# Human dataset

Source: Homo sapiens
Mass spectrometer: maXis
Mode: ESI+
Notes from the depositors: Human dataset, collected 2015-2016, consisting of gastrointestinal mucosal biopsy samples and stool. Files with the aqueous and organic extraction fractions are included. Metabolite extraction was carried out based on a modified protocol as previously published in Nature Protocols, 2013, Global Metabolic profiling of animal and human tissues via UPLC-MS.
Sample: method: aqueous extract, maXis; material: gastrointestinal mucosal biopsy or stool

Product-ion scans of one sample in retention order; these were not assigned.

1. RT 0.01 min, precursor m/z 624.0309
m_z: [622.028, 540.005, 477.987, 558.018, 475.991, 624.034, 455.984, 413.977, 393.970, 331.953, 415.974]
y: [100, 13, 5, 5, 4, 3, 3, 3, 3, 2, 2]

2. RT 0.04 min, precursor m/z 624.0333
m_z: [622.028, 540.005, 477.989, 558.017, 393.968, 455.986, 475.991, 624.032]
y: [100, 12, 5, 4, 3, 2, 2, 2]

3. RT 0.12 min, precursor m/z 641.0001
m_z: [602.022, 604.044, 539.981, 622.021, 309.007, 398.869, 478.661, 371.961, 268.937, 517.849, 518.756, 253.990, 266.878, 309.945, 365.209, 399.422, 489.265, 337.197]
y: [100, 35, 29, 28, 26, 25, 24, 23, 22, 22, 22, 22, 22, 21, 21, 21, 21, 20]

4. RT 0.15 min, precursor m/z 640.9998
m_z: [602.020, 410.988, 582.026, 316.872, 170.996, 445.301, 258.969, 603.009, 540.001, 631.003, 424.759, 332.859, 421.275, 371.896, 478.330, 505.801, 609.743, 394.976]
y: [100, 37, 37, 34, 31, 31, 30, 30, 29, 29, 27, 27, 27, 26, 25, 25, 25, 24]

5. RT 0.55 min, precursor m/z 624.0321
m_z: [622.029, 540.005, 477.988, 558.016, 475.993, 393.967, 455.986, 624.032, 415.971, 331.953]
y: [100, 12, 5, 5, 3, 3, 3, 2, 2, 2]

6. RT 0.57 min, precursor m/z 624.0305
m_z: [622.029, 540.006, 477.988, 558.015, 475.992, 624.032, 393.969, 331.953, 455.986, 413.977]
y: [100, 14, 5, 4, 3, 3, 3, 3, 2, 2]

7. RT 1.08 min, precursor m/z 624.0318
m_z: [622.028, 540.005, 558.016, 477.988, 393.970, 475.994, 455.985, 624.033]
y: [100, 13, 4, 4, 4, 3, 3, 2]

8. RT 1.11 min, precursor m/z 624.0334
m_z: [622.028, 540.005, 477.987, 558.016, 393.971, 455.987, 475.993, 624.032]
y: [100, 16, 5, 4, 4, 3, 3, 2]

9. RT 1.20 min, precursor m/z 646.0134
m_z: [644.005, 569.445, 602.017, 530.768, 477.804, 517.202, 368.839, 419.851, 625.630, 394.960, 523.922, 582.028, 588.185, 528.991, 414.809, 509.460, 514.408, 449.552]
y: [100, 13, 12, 11, 11, 10, 9, 9, 9, 9, 9, 9, 9, 8, 8, 8, 8, 8]

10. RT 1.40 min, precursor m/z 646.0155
m_z: [644.010, 602.062, 375.821, 112.052, 401.808, 574.658, 137.071, 384.177, 108.966, 451.162, 575.317, 582.999, 511.853, 346.070, 460.958, 471.106, 507.328, 337.212]
y: [100, 11, 9, 9, 9, 9, 8, 8, 8, 8, 8, 8, 8, 8, 8, 8, 8, 7]

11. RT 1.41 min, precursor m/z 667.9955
m_z: [622.026, 623.025, 540.007, 558.016, 393.964, 602.027, 551.420, 430.285, 577.275, 112.045, 394.818, 647.502, 653.924, 129.101, 522.143, 322.884, 535.907, 591.841]
y: [100, 11, 10, 9, 8, 7, 5, 4, 4, 4, 4, 4, 4, 4, 4, 4, 4, 4]

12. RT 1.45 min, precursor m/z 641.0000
m_z: [602.020, 603.023, 561.985, 637.951, 545.854, 522.721, 338.994, 394.940, 503.762, 353.896, 289.980, 583.023, 418.783, 622.030, 477.878, 270.961, 269.933, 630.983]
y: [100, 44, 42, 39, 37, 36, 34, 32, 31, 30, 30, 29, 28, 28, 27, 27, 25, 25]

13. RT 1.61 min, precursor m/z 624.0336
m_z: [622.029, 540.005, 477.989, 558.015, 393.970, 475.993, 455.986, 624.034, 415.970, 413.975]
y: [100, 12, 6, 5, 4, 3, 3, 3, 2, 2]

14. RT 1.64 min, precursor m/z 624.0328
m_z: [622.028, 540.005, 477.989, 558.016, 475.991, 393.968, 624.034, 455.987, 413.975]
y: [100, 12, 5, 4, 3, 3, 2, 2, 2]

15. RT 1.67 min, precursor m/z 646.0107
m_z: [644.004, 622.003, 577.844, 580.800, 463.333, 407.216, 413.950, 397.860, 497.914, 445.120, 495.448, 365.814, 552.420, 354.934, 248.900, 276.148, 321.200, 378.879]
y: [100, 15, 14, 13, 13, 11, 11, 10, 10, 10, 10, 9, 9, 9, 9, 9, 9, 9]

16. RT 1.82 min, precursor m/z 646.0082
m_z: [644.007, 403.925, 318.862, 357.255, 494.907, 408.084, 328.938, 483.900, 152.063, 452.253, 306.045, 307.236, 411.767, 413.363, 452.820, 602.012, 447.942, 540.038]
y: [100, 15, 12, 12, 12, 12, 11, 11, 11, 11, 10, 10, 10, 10, 10, 10, 10, 10]

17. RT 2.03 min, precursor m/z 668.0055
m_z: [622.029, 623.032, 540.003, 558.008, 483.143, 458.002, 467.885, 477.987, 625.052, 530.732, 624.008, 350.996, 582.023, 665.862, 236.991, 405.851, 378.871, 602.005]
y: [100, 31, 12, 6, 6, 5, 5, 5, 5, 5, 5, 5, 5, 5, 5, 5, 4, 4]

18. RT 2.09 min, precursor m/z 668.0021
m_z: [622.024, 623.032, 540.006, 502.449, 515.922, 477.982, 527.125, 584.686, 341.185, 280.915, 385.231, 415.969, 415.133, 433.963, 498.313, 603.023, 581.822, 620.255]
y: [100, 16, 10, 5, 5, 4, 4, 4, 4, 4, 4, 4, 4, 4, 4, 4, 4, 4]

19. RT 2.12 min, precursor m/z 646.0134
m_z: [644.010, 602.020, 283.841, 475.167, 622.018, 447.803, 329.187, 412.862, 472.697, 482.037, 465.812, 544.232, 520.003, 511.870, 643.376, 555.554, 623.014, 461.309]
y: [100, 13, 10, 9, 9, 9, 9, 9, 9, 9, 8, 8, 8, 8, 8, 8, 8, 7]

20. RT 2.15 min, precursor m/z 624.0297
m_z: [622.028, 540.005, 477.990, 558.016, 393.970, 455.986, 475.993, 624.032, 413.975, 415.972, 541.007]
y: [100, 14, 6, 4, 4, 3, 3, 3, 2, 2, 2]

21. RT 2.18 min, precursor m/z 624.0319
m_z: [622.028, 540.005, 477.989, 558.016, 393.972, 475.992, 624.030]
y: [100, 12, 6, 4, 3, 3, 3]

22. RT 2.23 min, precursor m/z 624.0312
m_z: [622.028, 540.005, 477.987, 558.016, 475.993, 393.971, 624.031, 455.988, 541.009]
y: [100, 13, 5, 4, 3, 3, 3, 3, 2]

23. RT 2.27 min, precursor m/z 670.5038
m_z: [622.029, 623.025, 402.994, 496.325, 540.006, 648.024, 459.690, 497.723, 497.523, 560.816, 429.035, 475.992, 456.012, 602.025, 308.930, 291.014, 553.206, 278.917]
y: [100, 50, 15, 13, 13, 13, 12, 12, 12, 12, 11, 11, 11, 11, 11, 11, 11, 11]

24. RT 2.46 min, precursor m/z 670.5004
m_z: [622.024, 623.029, 143.974, 624.047, 589.364, 668.355, 485.781, 490.966, 105.062, 407.835, 173.094, 447.214, 167.876, 562.000, 389.980, 440.467, 214.914, 297.017]
y: [100, 35, 11, 10, 10, 10, 10, 10, 10, 10, 9, 9, 9, 9, 9, 9, 9, 9]

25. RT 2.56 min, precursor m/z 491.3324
m_z: [257.162, 258.166, 275.175, 305.351, 364.354, 269.884, 383.787, 313.015, 136.063, 446.928, 205.054, 251.118, 184.156, 265.028, 265.090, 195.112, 158.970, 372.817]
y: [100, 16, 11, 10, 8, 7, 7, 7, 7, 7, 6, 6, 6, 6, 6, 6, 6, 6]

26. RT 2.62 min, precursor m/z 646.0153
m_z: [644.012, 491.262, 204.084, 461.655, 558.876, 451.191, 343.203, 136.060, 529.935, 181.789, 212.099, 107.967, 529.770, 296.160, 622.054, 470.899, 602.052, 297.148]
y: [100, 13, 13, 13, 12, 12, 11, 11, 11, 11, 11, 11, 10, 10, 10, 10, 10, 10]

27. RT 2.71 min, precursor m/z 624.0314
m_z: [622.029, 540.005, 477.988, 558.014, 393.970, 475.992, 624.031, 455.984]
y: [100, 12, 5, 4, 3, 3, 3, 2]

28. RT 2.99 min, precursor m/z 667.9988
m_z: [622.028, 623.022, 251.123, 477.977, 455.246, 602.012, 499.007, 624.034, 654.820, 521.065, 518.008, 543.503, 285.154, 613.015, 624.257, 627.348, 235.090, 354.964]
y: [100, 24, 15, 13, 12, 12, 11, 10, 10, 10, 10, 10, 9, 9, 9, 9, 9, 9]

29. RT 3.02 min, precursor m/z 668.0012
m_z: [622.027, 540.001, 251.125, 565.482, 393.954, 377.733, 594.283, 484.159, 490.992, 523.931, 129.098, 452.464, 436.957, 570.300, 576.716, 623.025, 533.261, 474.733]
y: [100, 19, 19, 16, 14, 14, 14, 13, 13, 13, 12, 12, 12, 12, 12, 12, 11, 11]

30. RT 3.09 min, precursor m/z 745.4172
m_z: [745.416, 622.030, 253.165, 248.124, 650.214, 692.227, 646.804, 543.415, 705.965, 297.154, 506.970, 743.375, 542.775, 471.201, 609.045, 325.234, 735.987, 623.034]
y: [100, 42, 24, 22, 19, 18, 17, 17, 17, 16, 15, 15, 15, 15, 15, 14, 14, 14]

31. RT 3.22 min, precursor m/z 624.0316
m_z: [622.028, 540.005, 477.989, 558.015, 475.994, 393.969, 455.988, 624.032, 413.976, 415.972]
y: [100, 12, 6, 4, 4, 3, 3, 2, 2, 2]

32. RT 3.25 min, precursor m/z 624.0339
m_z: [622.029, 540.005, 558.015, 477.990, 475.992, 455.986, 393.971, 624.029]
y: [100, 12, 5, 5, 3, 3, 3, 2]

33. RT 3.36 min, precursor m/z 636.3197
m_z: [203.102, 127.084, 204.109, 602.027, 185.093, 265.136, 601.330, 155.081, 235.115, 502.254, 172.105, 535.272, 340.157, 474.291, 245.093, 517.302, 535.782, 445.250]
y: [100, 25, 25, 24, 24, 23, 19, 18, 18, 17, 16, 16, 16, 16, 15, 15, 15, 14]

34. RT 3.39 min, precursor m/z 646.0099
m_z: [644.008, 485.022, 443.182, 486.860, 602.029, 127.089, 490.054, 265.128, 382.202, 373.002, 426.844, 244.081, 376.083, 385.470, 337.124, 410.157, 174.094, 641.898]
y: [100, 20, 19, 18, 18, 18, 18, 18, 18, 17, 17, 17, 17, 17, 17, 16, 16, 16]

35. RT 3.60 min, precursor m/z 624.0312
m_z: [622.029, 540.005, 558.015, 477.987, 393.971, 624.032, 475.992, 455.986]
y: [100, 11, 4, 4, 3, 3, 2, 2]

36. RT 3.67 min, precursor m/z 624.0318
m_z: [622.028, 540.006, 477.990, 558.015, 475.992, 393.968, 455.986, 413.977, 415.968, 624.034]
y: [100, 14, 6, 5, 4, 3, 3, 3, 2, 2]

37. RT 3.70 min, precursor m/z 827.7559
m_z: [129.102, 244.129, 226.117, 213.088, 240.132, 313.185, 183.147, 185.092, 544.208, 217.082, 344.128, 209.093, 187.145, 258.108, 424.220, 773.898, 442.222, 748.350]
y: [100, 26, 25, 19, 18, 18, 16, 13, 13, 10, 10, 9, 9, 9, 8, 8, 8, 8]

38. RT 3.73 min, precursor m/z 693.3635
m_z: [203.104, 607.813, 591.816, 474.268, 693.357, 608.293, 155.086, 355.675, 442.734, 235.126, 283.133, 603.015, 602.021, 172.110, 285.194, 449.263, 582.012, 318.130]
y: [100, 35, 32, 27, 27, 24, 24, 24, 24, 24, 23, 23, 22, 21, 21, 20, 19, 18]

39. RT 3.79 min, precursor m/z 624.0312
m_z: [622.028, 540.004, 477.989, 558.018, 475.994, 129.102, 624.031]
y: [100, 11, 4, 4, 3, 3, 2]

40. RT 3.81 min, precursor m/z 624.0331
m_z: [622.028, 540.005, 477.989, 558.016, 129.102, 393.971, 475.994, 455.989, 624.028, 413.975, 415.972]
y: [100, 14, 6, 5, 4, 3, 3, 3, 2, 2, 2]

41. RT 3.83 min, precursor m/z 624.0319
m_z: [622.029, 540.005, 477.990, 558.013, 393.970, 475.992, 129.102, 455.986, 624.035, 415.972, 413.976, 331.953]
y: [100, 11, 6, 6, 3, 3, 3, 3, 3, 2, 2, 2]

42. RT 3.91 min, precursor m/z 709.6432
m_z: [129.102, 226.119, 213.088, 313.188, 216.135, 185.091, 183.147, 240.132, 215.139, 106.050, 244.126, 217.083, 258.149, 102.055, 415.163, 209.093, 258.107, 159.076]
y: [100, 34, 22, 18, 17, 17, 17, 16, 16, 14, 14, 13, 13, 12, 12, 12, 11, 10]

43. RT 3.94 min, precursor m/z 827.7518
m_z: [129.102, 226.117, 240.135, 213.086, 244.128, 217.081, 313.191, 258.106, 748.349, 355.163, 241.144, 258.142, 187.069, 183.152, 209.092, 211.145, 415.166, 544.202]
y: [100, 46, 31, 31, 22, 20, 19, 19, 16, 15, 14, 14, 14, 13, 12, 11, 11, 11]

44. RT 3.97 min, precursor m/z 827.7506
m_z: [129.102, 226.118, 240.132, 213.085, 258.106, 308.157, 216.137, 187.069, 313.185, 209.093, 442.229, 130.105, 183.148, 473.207, 643.304, 369.182, 656.371, 821.903]
y: [100, 27, 16, 16, 14, 13, 13, 12, 11, 11, 11, 11, 11, 10, 10, 10, 10, 10]

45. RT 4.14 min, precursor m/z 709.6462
m_z: [129.102, 240.137, 213.086, 106.050, 217.081, 231.096, 102.056, 226.116, 183.150, 442.227, 572.256, 696.366, 337.149, 415.168, 139.088, 284.121, 519.303, 243.131]
y: [100, 74, 45, 32, 30, 29, 28, 26, 26, 25, 24, 23, 23, 23, 23, 22, 22, 22]

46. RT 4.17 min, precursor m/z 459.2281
m_z: [110.072, 120.079, 136.074, 235.116, 237.121, 282.121, 166.063, 382.153, 257.136, 147.116, 207.122, 197.099, 186.092, 198.085, 137.080, 225.096, 129.102, 212.123]
y: [100, 93, 72, 62, 45, 33, 33, 31, 25, 25, 22, 19, 19, 19, 19, 18, 17, 17]

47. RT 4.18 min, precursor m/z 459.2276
m_z: [110.071, 136.075, 237.123, 120.079, 235.120, 285.135, 166.062, 192.101, 219.116, 207.128, 400.159, 200.099, 217.103, 162.102, 119.049, 257.139, 213.119, 397.219]
y: [100, 62, 44, 32, 30, 25, 23, 22, 20, 20, 19, 17, 17, 16, 16, 15, 14, 13]

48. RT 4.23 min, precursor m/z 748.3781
m_z: [203.102, 155.082, 396.223, 507.253, 318.127, 172.112, 283.137, 730.379, 226.121, 564.275, 565.279, 110.071, 319.136, 545.315, 417.255, 397.248, 213.087, 636.303]
y: [100, 18, 16, 16, 16, 14, 13, 13, 12, 12, 10, 9, 8, 8, 8, 8, 8, 7]

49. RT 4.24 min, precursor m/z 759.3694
m_z: [203.101, 759.368, 658.296, 459.213, 565.294, 129.098, 204.107, 201.089, 658.825, 695.953, 672.194, 445.725, 169.096, 308.123, 311.211, 217.133, 380.185, 678.820]
y: [100, 87, 47, 36, 29, 26, 25, 24, 23, 23, 23, 22, 21, 21, 21, 20, 19, 18]

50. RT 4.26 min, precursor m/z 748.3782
m_z: [203.103, 564.274, 204.104, 396.221, 283.141, 172.108, 397.225, 731.375, 507.257, 332.171, 730.388, 502.278, 319.128, 536.277, 351.204, 155.081, 127.086, 636.326]
y: [100, 16, 15, 14, 14, 12, 10, 10, 9, 9, 9, 8, 8, 7, 7, 7, 7, 6]

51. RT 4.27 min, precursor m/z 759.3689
m_z: [658.818, 459.216, 203.101, 759.373, 515.756, 459.718, 586.260, 658.326, 445.722, 308.127, 396.225, 511.222, 601.294, 445.213, 342.161, 340.163, 546.775, 757.463]
y: [100, 90, 58, 57, 35, 34, 31, 30, 28, 28, 26, 26, 25, 25, 24, 23, 23, 23]

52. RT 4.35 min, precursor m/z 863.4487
m_z: [173.128, 272.160, 201.127, 183.149, 243.111, 452.232, 309.194, 129.101, 356.183, 622.053, 746.651, 186.086, 700.778, 325.186, 147.076, 371.205, 128.113, 620.806]
y: [100, 56, 45, 39, 31, 29, 28, 28, 26, 22, 21, 20, 20, 19, 19, 19, 18, 18]

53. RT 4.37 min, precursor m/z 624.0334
m_z: [622.029, 540.006, 477.988, 558.014, 393.971, 475.992, 413.974, 455.988, 415.972]
y: [100, 13, 6, 4, 4, 3, 3, 3, 2]

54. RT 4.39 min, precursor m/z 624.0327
m_z: [622.028, 540.005, 477.989, 558.015, 455.985, 475.994, 393.970, 331.952, 541.009, 624.032, 415.971]
y: [100, 13, 5, 4, 3, 3, 3, 2, 2, 2, 2]

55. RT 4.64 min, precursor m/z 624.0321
m_z: [622.029, 540.006, 477.990, 558.016, 393.970, 455.987, 624.034, 475.995, 415.972]
y: [100, 14, 5, 4, 3, 2, 2, 2, 2]

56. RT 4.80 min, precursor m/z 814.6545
m_z: [216.098, 344.155, 213.086, 284.133, 181.060, 605.280, 293.135, 345.154, 156.077, 548.256, 694.336, 217.100, 185.093, 256.143, 324.123, 316.165, 397.224, 431.702]
y: [100, 67, 58, 42, 37, 34, 31, 29, 26, 26, 22, 21, 21, 21, 20, 18, 18, 18]

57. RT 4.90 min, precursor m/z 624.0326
m_z: [622.028, 540.005, 477.987, 558.014, 475.994, 393.970, 624.035, 455.985]
y: [100, 13, 4, 4, 3, 3, 3, 3]

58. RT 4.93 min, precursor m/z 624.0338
m_z: [622.029, 540.005, 477.988, 558.017, 475.992, 455.987, 393.970, 624.033, 415.970, 413.977]
y: [100, 12, 5, 5, 4, 3, 3, 3, 2, 2]

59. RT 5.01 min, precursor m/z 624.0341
m_z: [622.029, 540.006, 477.989, 558.015, 393.970, 475.992, 624.033, 455.987, 413.976, 541.006]
y: [100, 14, 6, 4, 4, 4, 4, 3, 2, 2]

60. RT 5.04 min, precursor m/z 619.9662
m_z: [540.004, 477.988, 558.013, 455.986, 393.971, 475.994, 415.972, 201.122, 413.977, 331.954, 229.118, 351.957, 289.942, 541.008, 457.979, 353.958, 156.075, 291.938]
y: [100, 47, 40, 28, 28, 23, 23, 19, 18, 15, 11, 11, 10, 10, 10, 8, 7, 7]

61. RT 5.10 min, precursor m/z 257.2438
m_z: [167.085, 165.069, 152.061, 168.089, 166.076, 153.065, 169.095, 233.904, 163.049]
y: [100, 22, 20, 17, 10, 6, 3, 2, 2]

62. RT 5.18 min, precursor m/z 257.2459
m_z: [167.085, 165.070, 152.062, 168.088, 166.077, 153.067, 169.064, 141.067]
y: [100, 29, 22, 17, 14, 7, 3, 3]

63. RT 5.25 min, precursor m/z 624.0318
m_z: [622.029, 540.006, 477.990, 558.016, 475.992, 624.030, 393.971, 331.953, 415.970, 413.976, 541.008, 455.988]
y: [100, 14, 6, 4, 4, 3, 3, 3, 3, 2, 2, 2]

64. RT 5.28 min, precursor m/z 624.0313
m_z: [622.029, 540.006, 477.990, 558.014, 624.032, 455.987, 475.992, 393.969, 331.953, 541.009]
y: [100, 13, 5, 5, 3, 3, 3, 3, 2, 2]

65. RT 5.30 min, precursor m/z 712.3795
m_z: [258.106, 240.097, 129.103, 331.159, 357.171, 244.129, 533.328, 226.162, 568.787, 157.103, 329.170, 478.278, 511.255, 120.082, 201.121, 110.072, 625.307, 272.129]
y: [100, 83, 80, 38, 36, 31, 29, 28, 27, 27, 26, 26, 22, 22, 22, 21, 21, 20]

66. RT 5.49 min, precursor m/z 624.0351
m_z: [622.029, 540.006, 558.016, 477.988, 455.987, 393.971, 624.034, 475.994, 415.971]
y: [100, 14, 5, 5, 3, 3, 3, 2, 2]

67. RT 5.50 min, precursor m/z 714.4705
m_z: [129.102, 260.105, 120.080, 187.145, 130.064, 240.097, 136.075, 186.119, 200.138, 373.181, 423.250, 661.398, 257.199, 259.093, 383.154, 102.057, 329.178, 137.078]
y: [100, 37, 37, 33, 24, 22, 21, 21, 20, 20, 18, 18, 16, 16, 16, 15, 15, 15]

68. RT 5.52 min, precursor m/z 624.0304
m_z: [622.029, 540.005, 477.989, 558.016, 393.969, 475.992, 624.031, 455.988, 415.970, 413.978]
y: [100, 14, 6, 4, 3, 3, 3, 3, 2, 2]

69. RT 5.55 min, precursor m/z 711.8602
m_z: [129.102, 120.080, 260.108, 181.098, 136.075, 251.148, 149.072, 112.090, 249.119, 186.123, 157.066, 181.059, 343.161, 226.054, 212.103, 216.097, 622.036, 699.420]
y: [100, 56, 32, 31, 31, 26, 22, 20, 19, 19, 19, 17, 17, 17, 16, 16, 16, 16]

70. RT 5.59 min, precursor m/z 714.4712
m_z: [129.102, 120.080, 215.137, 110.071, 661.404, 260.108, 668.356, 233.165, 159.094, 157.095, 251.150, 136.076, 469.191, 665.869, 199.068, 261.111, 442.293, 563.321]
y: [100, 55, 39, 37, 37, 36, 34, 34, 33, 29, 29, 26, 26, 25, 24, 24, 24, 24]

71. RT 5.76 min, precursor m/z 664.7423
m_z: [622.026, 477.988, 129.100, 183.147, 136.078, 330.148, 200.258, 509.267, 540.011, 623.029, 141.144, 499.923, 628.310, 195.118, 366.686, 485.259, 462.284, 615.274]
y: [100, 33, 22, 18, 18, 17, 14, 14, 13, 13, 12, 12, 12, 12, 12, 12, 12, 12]

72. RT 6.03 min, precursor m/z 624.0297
m_z: [622.028, 540.005, 477.988, 558.014, 455.989, 413.976, 393.971, 475.993, 541.009, 624.032, 415.971, 331.956]
y: [100, 13, 6, 5, 4, 3, 3, 3, 3, 2, 2, 2]

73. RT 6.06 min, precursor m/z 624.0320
m_z: [622.029, 540.005, 477.987, 558.016, 624.031, 455.987, 541.011, 475.991]
y: [100, 13, 4, 4, 3, 2, 2, 2]

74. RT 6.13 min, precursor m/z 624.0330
m_z: [622.029, 540.005, 477.988, 455.987, 475.995, 558.013, 393.971, 413.977, 624.034, 541.008]
y: [100, 13, 6, 4, 4, 3, 3, 3, 3, 2]
